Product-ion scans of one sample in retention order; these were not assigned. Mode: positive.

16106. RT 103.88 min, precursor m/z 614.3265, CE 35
255.122  10
307.378  28
309.354  11
351.311  9
409.103  10
425.240  12
465.420  12
481.398  13
483.360  10
510.598  14
525.509  17
532.279  13
539.396  11
546.589  12
550.174  17
553.097  16
553.908  12
554.745  20
556.520  13
557.518  19
564.445  18
567.571  50
568.752  25
569.675  11
577.602  12
595.545  100
596.576  48
597.660  18

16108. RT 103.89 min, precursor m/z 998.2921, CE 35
329.213  17
452.690  27
493.431  14
571.677  14
653.726  19
657.724  33
667.729  22
700.413  35
715.641  15
740.304  15
745.690  22
768.992  21
782.029  21
789.611  15
867.758  21
923.196  14
923.966  18
937.689  35
939.661  35
941.090  29
951.825  91
952.877  17
959.738  17
961.792  19
963.580  20
966.288  25
979.820  100
980.601  78

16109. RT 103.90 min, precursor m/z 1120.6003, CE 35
351.222  38
395.836  51
503.446  50
524.532  34
560.057  53
655.115  43
667.383  100
671.765  32
684.745  37
705.676  43
712.647  59
756.076  37
789.792  39
800.025  44
802.416  36
809.964  95
853.522  36
929.748  38
933.597  56
960.091  40
1001.832  45
1005.770  43
1031.766  52
1060.225  57
1073.650  63
1083.868  39
1101.992  80
1103.043  86

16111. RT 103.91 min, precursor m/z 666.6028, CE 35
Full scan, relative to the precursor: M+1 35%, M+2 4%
311.344  9
336.415  9
387.274  5
391.368  8
394.774  5
491.421  6
497.391  8
501.771  6
520.315  8
525.786  6
551.554  9
552.991  15
554.453  22
564.403  7
566.390  11
567.661  6
595.294  6
604.763  14
606.272  8
608.752  7
610.405  52
620.462  20
623.737  9
631.517  6
639.565  8
647.797  69
648.725  100
650.051  14

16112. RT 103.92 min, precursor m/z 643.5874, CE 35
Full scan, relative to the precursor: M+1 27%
297.210  11
327.392  17
336.360  13
338.906  12
383.422  9
389.435  11
407.356  19
421.499  9
439.422  9
459.378  9
544.564  9
545.618  11
570.490  9
576.726  12
581.685  21
585.526  34
586.500  26
587.686  13
595.014  27
597.549  9
599.467  18
600.655  9
612.421  12
613.580  15
616.828  11
625.683  100
626.548  90
627.502  63

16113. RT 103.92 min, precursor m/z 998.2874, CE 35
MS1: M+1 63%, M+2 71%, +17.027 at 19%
645.317  14
653.761  14
657.581  15
684.099  14
695.803  11
702.702  12
744.045  16
745.491  13
753.481  23
798.303  16
866.971  10
868.808  12
877.804  11
899.183  12
909.904  13
911.973  11
923.848  18
925.545  11
935.984  14
937.952  48
940.155  32
941.110  11
951.811  73
953.870  30
962.802  24
979.846  100
980.791  53
981.513  11

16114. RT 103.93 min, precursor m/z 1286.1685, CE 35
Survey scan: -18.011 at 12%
383.416  10
430.727  33
532.631  18
665.702  27
748.482  15
814.365  34
858.760  28
947.258  27
959.603  39
974.225  72
982.514  20
992.578  28
1001.380  50
1005.877  24
1010.084  29
1016.005  47
1032.036  48
1038.976  25
1043.156  47
1076.049  11
1136.440  25
1182.732  70
1186.683  82
1214.926  42
1228.758  14
1244.790  16
1252.189  28
1269.215  100

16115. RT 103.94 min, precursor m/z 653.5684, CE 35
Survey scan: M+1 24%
201.114  8
270.981  8
313.047  8
319.281  8
349.188  7
355.351  13
371.383  11
373.136  7
377.343  11
383.418  31
389.393  14
391.429  10
401.232  22
406.960  12
481.116  7
565.297  16
579.543  10
593.610  20
595.612  9
603.586  12
607.362  13
608.470  17
617.585  11
621.475  9
625.641  8
634.721  86
635.648  100
636.636  17

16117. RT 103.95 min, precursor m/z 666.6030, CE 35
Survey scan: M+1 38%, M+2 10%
306.206  6
307.136  6
350.081  6
395.234  8
413.268  9
446.659  14
456.226  7
472.357  6
478.422  20
491.594  15
492.580  12
504.405  7
536.343  8
554.184  27
568.512  11
575.497  15
604.812  10
606.829  15
609.727  24
620.169  13
622.037  11
623.881  10
624.986  8
643.150  10
647.952  64
648.769  100
649.560  20
650.968  15

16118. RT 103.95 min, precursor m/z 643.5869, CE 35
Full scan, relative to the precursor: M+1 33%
249.101  9
267.256  9
312.300  12
327.408  11
331.376  12
378.414  10
391.443  11
409.439  11
459.354  13
461.707  10
471.473  10
556.177  19
577.626  12
581.704  19
582.689  12
584.650  15
585.788  25
587.872  18
594.290  29
597.864  15
599.668  19
600.501  20
612.560  9
613.639  11
617.642  12
625.759  69
626.840  100
627.670  40

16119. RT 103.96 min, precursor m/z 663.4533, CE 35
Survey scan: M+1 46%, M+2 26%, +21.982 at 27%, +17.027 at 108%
495.357  6
497.725  4
551.423  53
607.341  100
644.718  3
645.786  7

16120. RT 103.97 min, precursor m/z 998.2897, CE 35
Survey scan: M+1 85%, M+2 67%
429.097  18
445.116  10
502.788  12
653.605  15
657.656  23
665.888  15
700.723  19
701.637  16
711.466  10
731.255  13
851.392  15
885.214  13
908.690  16
924.685  18
925.938  13
927.595  10
938.914  27
941.094  11
941.958  21
951.938  39
952.849  46
953.924  46
960.559  23
962.707  17
971.507  13
973.085  12
981.037  100
981.931  32

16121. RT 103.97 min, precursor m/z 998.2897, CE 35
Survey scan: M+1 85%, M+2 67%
281.190  15
429.400  16
430.090  30
503.107  16
504.021  14
631.663  15
655.417  19
688.053  19
701.818  26
723.739  19
767.761  15
775.505  16
851.224  16
874.373  15
898.008  21
899.867  30
911.964  14
937.907  16
939.831  100
941.765  20
952.806  24
953.796  29
955.710  20
962.143  17
963.792  20
981.342  41
982.038  77
983.302  19

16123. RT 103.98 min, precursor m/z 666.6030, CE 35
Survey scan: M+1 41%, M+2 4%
311.694  37
327.111  19
336.360  8
349.028  8
353.999  18
369.406  8
439.406  15
443.688  16
445.486  11
453.305  22
457.193  22
465.370  14
492.767  10
495.241  10
537.660  10
549.641  9
579.424  20
606.764  11
607.559  23
611.436  10
621.316  13
625.654  26
629.493  12
642.321  11
648.754  65
649.630  100
650.742  27
652.811  9

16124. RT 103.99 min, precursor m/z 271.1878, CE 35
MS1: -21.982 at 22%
88.078  5
94.998  5
96.919  3
103.104  4
116.082  6
123.065  3
137.053  3
139.139  4
147.147  5
154.968  3
158.095  100
159.170  8
178.950  7
187.087  12
193.152  5
195.026  4
197.217  47
201.257  4
203.023  3
211.093  27
213.044  16
215.116  29
225.158  5
235.250  6
243.237  8
244.238  5
253.191  74
254.185  20

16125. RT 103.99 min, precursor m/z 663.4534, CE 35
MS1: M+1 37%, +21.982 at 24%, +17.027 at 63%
495.314  6
497.886  3
551.443  37
607.404  100
619.532  3
644.560  4
645.435  5

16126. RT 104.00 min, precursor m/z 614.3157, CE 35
255.259  11
267.039  10
307.288  20
335.351  17
351.082  13
353.330  14
439.368  13
441.651  12
465.317  18
467.481  11
509.591  22
513.504  11
523.396  12
525.557  13
539.676  13
541.351  11
553.494  30
554.469  14
555.448  30
557.406  22
567.573  60
568.500  41
569.542  26
577.690  18
582.362  17
595.619  100
596.571  67
597.454  13

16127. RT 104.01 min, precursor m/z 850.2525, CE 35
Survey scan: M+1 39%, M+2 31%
281.994  15
445.372  14
538.710  16
547.221  21
567.535  16
569.583  19
603.455  16
633.532  22
635.296  20
636.306  37
653.708  15
661.585  20
685.934  17
704.853  18
705.652  26
759.767  18
761.838  30
787.591  16
789.591  38
790.701  22
791.483  19
793.930  14
800.855  16
806.007  31
814.854  32
821.401  22
831.667  100
832.542  63

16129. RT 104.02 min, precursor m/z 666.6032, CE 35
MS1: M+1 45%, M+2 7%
397.296  4
401.084  6
415.693  6
456.521  5
465.216  18
495.319  10
509.321  8
523.648  10
537.424  6
543.540  4
552.351  4
553.287  5
555.441  6
565.785  5
571.668  5
577.554  5
582.637  6
584.748  4
593.413  7
607.376  17
609.199  7
620.957  5
621.634  15
623.685  12
625.682  5
649.345  100
650.899  7
651.657  7

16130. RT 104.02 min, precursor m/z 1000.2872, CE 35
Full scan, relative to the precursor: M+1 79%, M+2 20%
281.116  24
342.056  20
429.006  37
461.395  24
503.129  20
557.591  17
649.870  17
693.097  19
701.499  25
746.182  17
755.491  23
766.187  18
842.813  21
869.631  35
899.372  22
911.717  26
912.630  25
924.996  23
926.084  27
937.779  19
939.912  100
953.735  27
955.694  42
963.380  27
972.615  17
981.640  93
982.277  21
982.987  45

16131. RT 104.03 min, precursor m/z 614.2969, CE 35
211.026  15
280.925  14
307.336  28
309.272  15
331.292  14
367.170  18
395.138  17
397.318  17
407.267  22
525.479  28
539.335  28
553.574  27
554.720  15
555.533  15
556.483  23
557.639  20
564.403  39
567.677  95
568.684  25
570.587  17
571.971  17
577.189  13
578.286  28
581.779  16
582.417  19
595.481  100
596.480  78
597.413  20

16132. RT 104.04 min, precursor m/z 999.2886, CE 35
281.324  16
341.163  15
355.150  44
429.120  51
445.114  21
503.100  68
571.666  16
599.549  16
647.633  18
653.975  21
657.689  23
672.534  17
701.561  30
726.605  18
812.782  16
860.492  18
899.034  15
900.725  20
910.825  24
925.006  22
937.215  17
938.915  100
951.840  16
952.858  38
962.595  36
980.780  78
981.984  38
989.381  15

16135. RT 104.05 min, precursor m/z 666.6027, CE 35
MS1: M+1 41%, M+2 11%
225.266  9
314.280  8
389.231  8
395.435  6
435.805  10
443.933  8
451.383  18
457.506  9
465.405  24
509.568  6
519.538  12
521.654  7
525.668  8
536.405  8
552.656  8
578.657  8
579.473  17
595.325  9
607.523  15
608.969  7
609.578  23
621.601  10
623.530  8
631.564  7
642.622  8
648.626  14
649.690  100
652.190  6

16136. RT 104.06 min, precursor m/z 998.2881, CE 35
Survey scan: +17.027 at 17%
355.236  19
408.332  15
417.428  20
428.955  36
445.283  21
502.953  43
515.627  20
569.484  14
657.578  24
671.481  16
685.647  21
866.705  19
910.234  25
910.935  14
926.927  22
929.228  25
938.956  15
940.700  17
941.562  17
943.906  19
945.168  23
952.759  100
956.055  16
963.278  43
967.830  20
980.791  82
981.695  96
982.504  19

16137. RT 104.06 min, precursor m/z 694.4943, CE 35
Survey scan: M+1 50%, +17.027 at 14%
227.074  18
305.366  14
382.998  12
405.110  16
409.399  13
421.291  13
423.332  16
437.420  13
438.372  16
466.471  14
495.338  29
505.551  16
506.552  16
525.015  32
549.803  19
593.729  32
606.440  35
621.589  11
633.792  19
635.651  13
636.665  18
637.354  22
650.203  18
663.671  17
665.564  14
675.694  93
676.650  100
677.711  18

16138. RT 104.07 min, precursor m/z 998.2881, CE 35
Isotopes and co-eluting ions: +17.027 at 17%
429.021  32
487.164  15
502.760  12
503.975  27
575.706  17
603.646  11
701.811  26
715.966  11
741.960  13
743.702  11
747.828  11
775.803  13
781.664  14
795.910  19
825.875  17
843.299  14
912.059  23
937.566  24
939.995  34
940.940  18
941.898  24
946.725  12
953.862  38
956.859  17
963.564  34
965.668  12
981.810  100
982.776  14

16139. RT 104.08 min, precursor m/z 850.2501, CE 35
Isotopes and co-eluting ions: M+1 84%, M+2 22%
355.245  12
371.140  12
444.947  12
448.222  14
479.390  14
481.395  15
522.457  13
538.612  20
574.569  13
636.532  35
663.631  14
697.738  14
719.699  22
723.649  13
745.585  13
773.752  13
787.505  18
788.542  14
789.329  15
790.656  33
792.007  12
801.718  21
805.901  24
814.488  18
818.660  13
819.628  13
832.744  100
833.712  45

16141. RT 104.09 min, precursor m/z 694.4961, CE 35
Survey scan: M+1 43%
244.137  8
377.333  10
440.480  9
479.865  10
482.054  8
483.529  12
495.527  12
505.772  18
511.560  12
519.537  19
567.855  9
605.082  15
619.329  9
621.011  12
621.672  9
630.006  9
633.631  18
635.605  14
647.610  14
648.674  20
650.293  13
652.657  10
657.775  19
663.505  21
666.160  10
673.594  25
675.635  71
676.820  100

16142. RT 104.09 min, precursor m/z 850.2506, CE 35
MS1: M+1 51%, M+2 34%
267.062  28
407.350  28
461.329  30
519.491  23
531.758  21
567.576  25
568.505  33
577.487  42
593.376  27
635.152  53
636.370  63
643.834  28
654.680  23
675.576  51
691.538  30
703.570  20
717.553  37
735.689  27
746.535  40
761.644  25
775.542  23
789.592  73
791.802  23
800.594  31
803.805  76
805.862  32
831.414  100
832.556  99

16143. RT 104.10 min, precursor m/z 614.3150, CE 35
293.222  10
309.330  12
332.269  10
361.270  10
367.256  21
377.190  11
379.395  10
383.271  14
411.313  11
425.307  14
439.194  10
441.350  18
449.432  9
483.332  9
509.571  15
513.148  11
525.462  19
539.363  13
553.341  29
554.795  11
555.534  18
557.441  11
564.395  12
567.606  46
568.662  20
577.348  10
595.495  100
596.537  66

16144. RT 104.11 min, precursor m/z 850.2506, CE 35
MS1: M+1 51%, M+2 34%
355.070  14
409.473  11
537.458  10
550.729  14
587.538  11
596.146  13
636.106  14
637.303  27
654.566  11
655.926  11
659.671  11
704.861  17
720.755  17
739.848  17
751.823  22
762.464  11
791.042  21
791.829  21
793.055  11
796.687  14
801.574  30
804.866  13
805.724  31
807.058  14
814.765  23
819.403  23
832.717  100
833.719  52

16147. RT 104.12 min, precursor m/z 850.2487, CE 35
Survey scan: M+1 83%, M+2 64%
282.217  12
415.186  11
564.595  11
567.644  21
568.619  24
571.583  19
596.515  19
635.399  26
636.410  47
642.355  13
661.848  16
675.833  18
676.581  12
689.716  17
703.579  12
739.389  11
747.631  19
761.625  20
775.568  16
790.097  25
803.657  36
804.816  18
805.896  30
806.835  15
807.781  12
831.441  73
832.576  100
833.337  15

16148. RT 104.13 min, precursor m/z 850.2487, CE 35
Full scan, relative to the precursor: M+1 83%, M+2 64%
355.129  27
433.461  27
466.390  42
514.818  34
593.496  26
596.012  26
620.617  26
637.247  31
647.708  24
649.379  28
723.288  30
740.227  24
776.780  29
783.585  31
788.731  31
789.858  23
790.618  44
791.491  42
792.126  33
792.776  43
793.636  26
801.588  29
804.796  69
805.805  70
815.633  38
819.345  24
832.798  99
833.861  100

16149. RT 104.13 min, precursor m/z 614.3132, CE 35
327.298  11
338.946  15
362.399  11
367.247  13
381.364  11
409.286  14
423.373  13
427.435  10
441.196  21
465.218  12
481.320  10
498.477  11
509.728  18
513.328  15
525.466  25
539.183  12
546.475  11
553.458  30
554.334  19
555.422  36
556.426  13
564.467  12
567.570  90
568.610  37
578.326  10
595.507  100
596.522  69
597.361  15

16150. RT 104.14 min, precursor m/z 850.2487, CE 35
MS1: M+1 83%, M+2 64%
479.377  13
503.305  19
507.599  15
549.713  16
567.359  18
569.676  14
571.338  15
601.647  12
636.748  15
637.526  11
645.668  16
657.528  100
661.188  14
691.633  19
693.683  12
705.999  12
737.825  13
763.751  27
764.524  17
766.515  14
777.566  18
791.353  28
793.898  27
794.864  19
805.592  13
807.914  28
833.677  59
834.671  43

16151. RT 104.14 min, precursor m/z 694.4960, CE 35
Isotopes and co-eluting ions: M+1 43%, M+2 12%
244.172  17
294.936  15
378.215  15
421.383  20
453.703  18
455.366  31
463.659  17
491.676  15
492.382  20
501.472  13
505.461  50
523.803  46
565.664  23
590.572  14
595.598  24
604.393  14
620.760  25
633.633  46
634.434  12
635.365  13
647.893  32
648.534  24
650.676  33
658.642  12
675.570  90
676.593  100
677.603  22
688.539  32

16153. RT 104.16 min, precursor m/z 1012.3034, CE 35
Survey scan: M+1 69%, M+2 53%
325.155  3
331.116  3
354.887  8
415.166  3
429.130  5
445.005  5
479.272  5
497.446  14
498.281  12
502.879  8
579.120  6
579.980  10
580.685  3
598.207  4
730.847  5
744.935  5
746.207  30
813.967  3
828.137  13
846.130  13
898.796  4
951.826  7
953.994  8
965.938  7
968.083  4
993.637  13
994.253  100
995.336  10

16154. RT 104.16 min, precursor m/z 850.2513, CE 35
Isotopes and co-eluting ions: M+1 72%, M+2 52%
445.487  15
469.565  16
487.374  17
488.584  21
505.547  15
507.569  18
519.513  17
539.446  17
545.577  16
551.356  15
569.674  20
657.590  55
665.733  20
680.035  28
693.683  18
719.598  20
745.532  15
751.655  18
766.632  17
771.279  15
775.215  14
793.584  15
805.795  50
807.999  38
808.841  25
815.789  26
823.576  18
833.626  100

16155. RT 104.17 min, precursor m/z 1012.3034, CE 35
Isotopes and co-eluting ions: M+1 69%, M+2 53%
281.133  11
325.099  33
341.183  38
355.167  42
356.258  12
371.136  43
429.082  97
445.006  60
497.112  15
498.413  22
499.130  16
503.031  28
580.016  14
581.172  14
598.202  10
729.868  9
746.786  23
841.278  10
846.769  11
921.488  9
952.541  23
953.338  15
955.422  19
962.899  9
966.815  20
969.009  14
994.908  91
995.542  100

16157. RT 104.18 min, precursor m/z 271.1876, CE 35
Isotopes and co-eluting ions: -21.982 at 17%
87.982  5
110.841  8
123.001  26
130.047  11
137.986  4
143.112  6
158.064  33
159.168  7
170.930  11
175.204  8
178.116  4
179.210  11
182.180  8
187.104  29
191.202  5
197.103  50
201.107  16
211.241  16
215.009  28
222.162  5
227.068  14
229.198  15
235.157  13
236.182  15
243.232  21
253.266  100
254.084  16
256.207  15

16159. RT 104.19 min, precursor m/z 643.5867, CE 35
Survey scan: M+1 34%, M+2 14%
283.266  11
307.180  10
331.226  9
387.442  11
433.063  14
443.848  9
469.561  11
489.346  12
539.588  11
555.522  16
557.565  16
558.603  11
569.297  17
575.452  13
579.526  9
583.649  17
585.464  18
593.391  9
596.682  13
597.702  17
599.685  10
607.039  11
611.427  12
616.217  10
624.585  34
625.386  100
626.356  27
643.587  60

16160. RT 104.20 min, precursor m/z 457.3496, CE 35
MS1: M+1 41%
207.010  11
239.163  5
261.088  100
262.148  6
267.230  8
269.159  6
283.037  5
285.214  6
295.156  6
300.959  5
309.050  5
311.345  6
315.217  12
325.323  13
345.163  6
383.259  11
385.311  8
395.418  5
397.259  14
399.375  8
401.174  23
408.197  7
412.708  10
415.922  5
422.738  5
438.433  20
439.414  31
445.341  5

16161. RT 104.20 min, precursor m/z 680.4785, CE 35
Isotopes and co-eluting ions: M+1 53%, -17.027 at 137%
338.334  13
349.383  7
358.337  8
390.909  9
509.513  8
510.709  13
533.402  19
547.546  11
548.676  13
552.534  7
565.389  9
580.350  7
587.693  9
592.434  7
605.973  15
616.181  9
617.729  15
619.569  7
620.234  7
621.450  11
622.962  21
624.529  19
637.164  17
647.754  7
661.395  91
662.538  100
663.573  10
665.566  13

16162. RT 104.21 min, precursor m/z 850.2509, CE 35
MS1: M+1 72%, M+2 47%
363.373  15
419.478  12
421.463  13
503.279  11
533.462  13
535.249  12
567.640  14
569.709  18
593.605  13
601.414  12
603.548  16
657.521  100
663.502  13
669.402  18
694.713  11
703.643  23
738.521  11
747.693  12
763.864  12
777.492  22
779.540  11
791.770  27
793.958  13
795.122  21
806.081  17
807.673  18
833.739  93
834.745  26

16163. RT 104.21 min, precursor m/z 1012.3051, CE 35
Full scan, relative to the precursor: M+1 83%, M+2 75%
324.960  3
331.026  4
355.099  7
371.181  3
429.221  12
478.849  3
497.201  13
498.167  10
505.284  3
579.333  3
580.183  8
598.122  3
615.587  3
745.238  9
746.228  17
827.788  4
828.441  5
845.425  8
846.133  12
853.891  3
951.895  6
953.796  3
954.855  3
965.778  5
993.517  11
994.200  100
995.271  8
995.958  3

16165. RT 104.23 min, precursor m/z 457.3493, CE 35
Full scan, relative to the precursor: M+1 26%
207.071  13
250.967  4
261.153  100
262.250  11
283.155  8
311.257  6
315.373  15
316.287  9
325.240  6
341.224  5
345.269  5
369.255  9
371.311  7
383.248  11
393.291  4
396.668  5
397.484  8
399.288  8
401.200  18
407.339  7
411.235  12
412.175  5
413.314  6
421.129  5
425.329  11
437.655  5
438.368  19
439.367  35

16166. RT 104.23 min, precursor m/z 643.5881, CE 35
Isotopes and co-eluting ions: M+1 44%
253.180  10
273.291  10
281.245  9
284.917  10
327.190  12
335.378  37
381.386  9
389.422  19
391.153  11
469.450  10
495.381  9
500.656  11
501.704  9
513.403  11
539.525  10
553.247  10
555.561  9
583.195  12
584.113  11
585.538  30
596.814  17
597.646  17
598.558  16
599.630  17
611.459  18
624.814  58
625.599  100
626.620  23

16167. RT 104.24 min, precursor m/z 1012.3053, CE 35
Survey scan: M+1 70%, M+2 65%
325.086  2
341.213  2
355.070  7
429.178  4
497.138  10
498.280  6
503.012  4
557.495  3
578.864  4
579.964  11
598.109  2
609.495  2
697.287  3
745.113  5
746.193  8
828.028  5
839.736  3
846.211  8
865.725  3
882.256  3
913.260  3
937.836  3
951.868  7
954.024  4
966.031  2
968.369  2
994.166  100
995.274  14

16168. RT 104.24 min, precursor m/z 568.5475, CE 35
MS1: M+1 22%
314.332  2
330.377  10
550.660  100
551.584  3

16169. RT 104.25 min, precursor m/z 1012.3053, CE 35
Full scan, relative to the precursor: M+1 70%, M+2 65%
281.141  10
324.857  20
340.423  8
341.200  17
355.144  42
369.272  5
370.972  30
429.147  59
445.159  28
503.114  19
579.135  5
580.039  12
580.809  8
693.626  7
730.588  7
746.417  14
747.347  9
935.587  17
952.460  8
953.080  7
954.457  11
962.659  6
963.751  17
966.607  6
967.819  8
994.287  5
995.085  100
996.278  14

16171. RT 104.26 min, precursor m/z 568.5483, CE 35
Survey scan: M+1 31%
314.332  3
330.353  11
550.667  100
551.624  8

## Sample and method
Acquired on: LTQ-FT (Thermo Fisher Scientific)
Run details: blank or medium control
Data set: LC-MS analysis of parsley
Repository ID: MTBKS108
